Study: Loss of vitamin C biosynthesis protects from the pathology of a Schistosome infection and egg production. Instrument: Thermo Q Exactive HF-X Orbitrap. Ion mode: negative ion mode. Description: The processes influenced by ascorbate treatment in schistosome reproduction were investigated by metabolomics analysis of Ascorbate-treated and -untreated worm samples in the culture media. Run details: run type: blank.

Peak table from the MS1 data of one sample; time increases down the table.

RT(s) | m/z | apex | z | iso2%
771 | 77.040 | 8.0e4 | - | -
771 | 154.051 | 4.6e4 | - | -
773 | 137.004 | 1.3e6 | - | -
773 | 255.158 | 9.0e4 | - | -
774 | 255.308 | 7.2e4 | - | -
774 | 179.009 | 5.1e4 | - | -
776 | 165.015 | 2.3e5 | - | -
776 | 194.911 | 1.2e5 | - | -
776 | 147.030 | 8.2e4 | - | -
776 | 164.012 | 5.0e4 | - | -
776 | 158.127 | 4.8e4 | - | -
776 | 127.040 | 4.7e4 | - | -
777 | 191.056 | 5.5e4 | - | -
777 | 141.092 | 5.0e4 | - | -
779 | 144.067 | 5.7e4 | - | -
781 | 140.986 | 8.4e4 | - | -
781 | 125.900 | 8.1e4 | - | -
781 | 165.032 | 6.9e4 | - | -
783 | 147.030 | 8.1e4 | - | -
783 | 194.856 | 7.1e4 | - | -
784 | 77.040 | 7.5e4 | - | -
784 | 165.033 | 6.8e4 | - | -
784 | 302.948 | 6.3e4 | - | -
784 | 238.109 | 6.1e4 | - | -
784 | 96.977 | 5.0e4 | - | -
784 | 113.036 | 4.8e4 | - | -
784 | 123.009 | 4.7e4 | - | -
785 | 255.237 | 2.0e5 | - | -
785 | 154.967 | 6.8e4 | - | -
785 | 392.918 | 6.0e4 | - | -
785 | 123.056 | 5.4e4 | - | -
785 | 352.105 | 4.8e4 | - | -
786 | 534.887 | 5.2e4 | - | -
786 | 116.905 | 4.8e4 | - | -
786 | 354.922 | 4.6e4 | - | -
788 | 89.024 | 1.3e6 | - | -
788 | 119.036 | 3.2e5 | - | -
788 | 232.979 | 2.8e5 | - | -
788 | 225.449 | 9.4e4 | - | -
788 | 141.019 | 5.3e4 | - | -
788 | 156.030 | 5.0e4 | - | -
789 | 251.947 | 5.7e4 | - | -
789 | 490.840 | 4.6e4 | - | -
790 | 87.046 | 3.5e5 | - | -
790 | 164.981 | 3.1e5 | - | -
790 | 318.922 | 4.8e4 | - | -
792 | 165.058 | 4.1e5 | - | -
792 | 174.955 | 1.4e5 | - | -
792 | 118.993 | 7.1e4 | - | -
792 | 77.040 | 6.8e4 | - | -
792 | 155.038 | 6.7e4 | - | -
792 | 96.977 | 5.5e4 | - | -
792 | 410.987 | 5.5e4 | - | -
792 | 137.035 | 5.3e4 | - | -
792 | 283.353 | 4.9e4 | - | -
793 | 179.017 | 6.5e4 | - | -
793 | 141.013 | 5.9e4 | - | -
793 | 141.019 | 5.2e4 | - | -
795 | 194.909 | 1.4e5 | - | -
795 | 99.009 | 1.2e5 | - | -
795 | 116.934 | 5.3e4 | - | -
795 | 441.224 | 5.1e4 | - | -
795 | 158.950 | 4.9e4 | - | -
796 | 165.023 | 3.1e5 | - | -
796 | 225.449 | 9.6e4 | - | -
796 | 166.062 | 5.2e4 | - | -
797 | 165.015 | 2.1e5 | - | -
797 | 76.970 | 1.5e5 | - | -
797 | 305.023 | 5.7e4 | - | -
798 | 119.011 | 1.4e5 | - | -
798 | 117.056 | 8.5e4 | - | -
799 | 73.029 | 3.3e5 | - | -
799 | 94.993 | 2.7e5 | - | -
800 | 283.176 | 4.9e4 | - | -
801 | 209.934 | 7.9e4 | - | -
801 | 165.005 | 7.0e4 | - | -
801 | 141.049 | 6.9e4 | - | -
801 | 126.056 | 6.7e4 | - | -
801 | 191.056 | 4.7e4 | - | -
803 | 121.039 | 1.0e5 | - | -
803 | 138.988 | 5.1e4 | - | -
803 | 199.098 | 4.9e4 | - | -
804 | 283.029 | 5.2e4 | - | -
804 | 308.187 | 5.0e4 | - | -
805 | 165.015 | 2.6e5 | - | -
805 | 123.902 | 1.7e5 | - | -
805 | 173.118 | 5.9e4 | - | -
806 | 94.994 | 2.8e5 | - | -
806 | 162.982 | 1.8e5 | - | -
806 | 147.030 | 8.2e4 | - | -
806 | 194.957 | 7.3e4 | - | -
806 | 165.034 | 6.8e4 | - | -
806 | 194.901 | 5.8e4 | - | -
806 | 88.988 | 4.6e4 | - | -
807 | 165.058 | 4.2e5 | - | -
807 | 141.048 | 7.7e4 | - | -
808 | 141.019 | 6.7e4 | - | -
808 | 94.030 | 5.9e4 | - | -
808 | 488.905 | 5.6e4 | - | -
808 | 248.058 | 4.7e4 | - | -
810 | 116.972 | 2.0e5 | - | -
810 | 255.157 | 8.7e4 | - | -
810 | 252.944 | 4.9e4 | - | -
811 | 223.020 | 1.6e5 | - | -
812 | 165.023 | 2.9e5 | - | -
812 | 94.994 | 2.8e5 | - | -
812 | 233.979 | 4.9e4 | - | -
813 | 165.016 | 2.4e5 | - | -
814 | 165.022 | 3.2e5 | - | -
814 | 194.909 | 1.6e5 | - | -
814 | 174.829 | 8.4e4 | - | -
814 | 283.192 | 5.2e4 | - | -
814 | 123.020 | 5.0e4 | - | -
815 | 119.031 | 8.4e4 | - | -
815 | 77.040 | 8.3e4 | - | -
815 | 96.977 | 5.9e4 | - | -
817 | 225.451 | 1.0e5 | - | -
817 | 119.038 | 8.9e4 | - | -
817 | 155.947 | 5.3e4 | - | -
817 | 430.860 | 4.7e4 | - | -
818 | 141.049 | 6.9e4 | - | -
818 | 172.106 | 5.9e4 | - | -
818 | 167.058 | 5.6e4 | - | -
818 | 176.895 | 5.1e4 | - | -
818 | 130.957 | 4.9e4 | - | -
818 | 293.958 | 4.8e4 | - | -
819 | 119.011 | 1.2e5 | - | -
819 | 99.009 | 1.0e5 | - | -
819 | 121.039 | 9.6e4 | - | -
819 | 121.005 | 7.0e4 | - | -
819 | 194.957 | 5.9e4 | - | -
819 | 174.827 | 5.7e4 | - | -
820 | 208.935 | 7.6e5 | - | -
820 | 165.058 | 3.7e5 | - | -
820 | 160.949 | 4.8e4 | - | -
821 | 164.980 | 4.3e5 | - | -
821 | 203.023 | 9.7e4 | - | -
821 | 143.021 | 6.8e4 | - | -
821 | 195.910 | 4.7e4 | - | -
822 | 370.881 | 1.9e5 | - | -
822 | 194.910 | 1.4e5 | - | -
822 | 119.032 | 9.5e4 | - | -
822 | 140.986 | 7.3e4 | - | -
822 | 168.050 | 5.0e4 | - | -
823 | 165.016 | 2.3e5 | - | -
823 | 470.895 | 8.8e4 | - | -
823 | 155.038 | 6.9e4 | - | -
823 | 125.024 | 5.3e4 | - | -
825 | 237.092 | 7.2e4 | - | -
825 | 137.036 | 5.7e4 | - | -
825 | 79.957 | 5.1e4 | - | -
825 | 184.938 | 4.8e4 | - | -
825 | 162.020 | 4.8e4 | - | -
825 | 99.045 | 4.7e4 | - | -
826 | 305.023 | 7.2e4 | - | -
826 | 238.870 | 5.2e4 | - | -
827 | 255.228 | 1.1e5 | - | -
827 | 260.874 | 8.0e4 | - | -
827 | 179.017 | 6.6e4 | - | -
828 | 164.980 | 4.5e5 | 1 | -
828 | 165.015 | 2.9e5 | - | -
828 | 168.836 | 2.6e5 | - | -
828 | 119.037 | 2.5e5 | - | -
828 | 165.009 | 6.9e4 | - | -
828 | 165.002 | 5.6e4 | - | -
828 | 179.035 | 5.5e4 | - | -
829 | 238.892 | 5.9e5 | - | -
829 | 165.022 | 3.6e5 | - | -
829 | 165.024 | 2.1e5 | - | -
829 | 140.986 | 8.4e4 | - | -
829 | 165.026 | 7.4e4 | - | -
829 | 141.019 | 6.7e4 | - | -
829 | 178.969 | 6.5e4 | - | -
829 | 165.034 | 6.4e4 | - | -
829 | 109.942 | 5.0e4 | - | -
830 | 94.994 | 3.1e5 | - | -
830 | 210.932 | 3.0e5 | - | -
830 | 137.940 | 2.6e5 | - | -
830 | 157.051 | 9.8e4 | - | -
830 | 566.840 | 5.1e4 | - | -
832 | 170.997 | 1.2e5 | - | -
832 | 125.900 | 6.6e4 | - | -
832 | 255.159 | 6.3e4 | - | -
833 | 116.934 | 4.9e4 | - | -
833 | 178.972 | 4.8e4 | - | -
835 | 223.029 | 1.2e5 | - | -
835 | 283.261 | 9.3e4 | - | -
835 | 153.031 | 9.1e4 | - | -
835 | 155.037 | 6.9e4 | - | -
835 | 118.969 | 6.7e4 | - | -
835 | 283.353 | 5.1e4 | - | -
837 | 165.059 | 3.8e5 | - | -
837 | 286.912 | 1.2e5 | - | -
837 | 154.998 | 5.2e4 | - | -
837 | 214.927 | 4.8e4 | - | -
837 | 115.921 | 4.7e4 | - | -
839 | 174.829 | 8.4e4 | - | -
839 | 77.040 | 6.7e4 | - | -
839 | 155.071 | 6.2e4 | - | -
839 | 179.017 | 5.9e4 | - | -
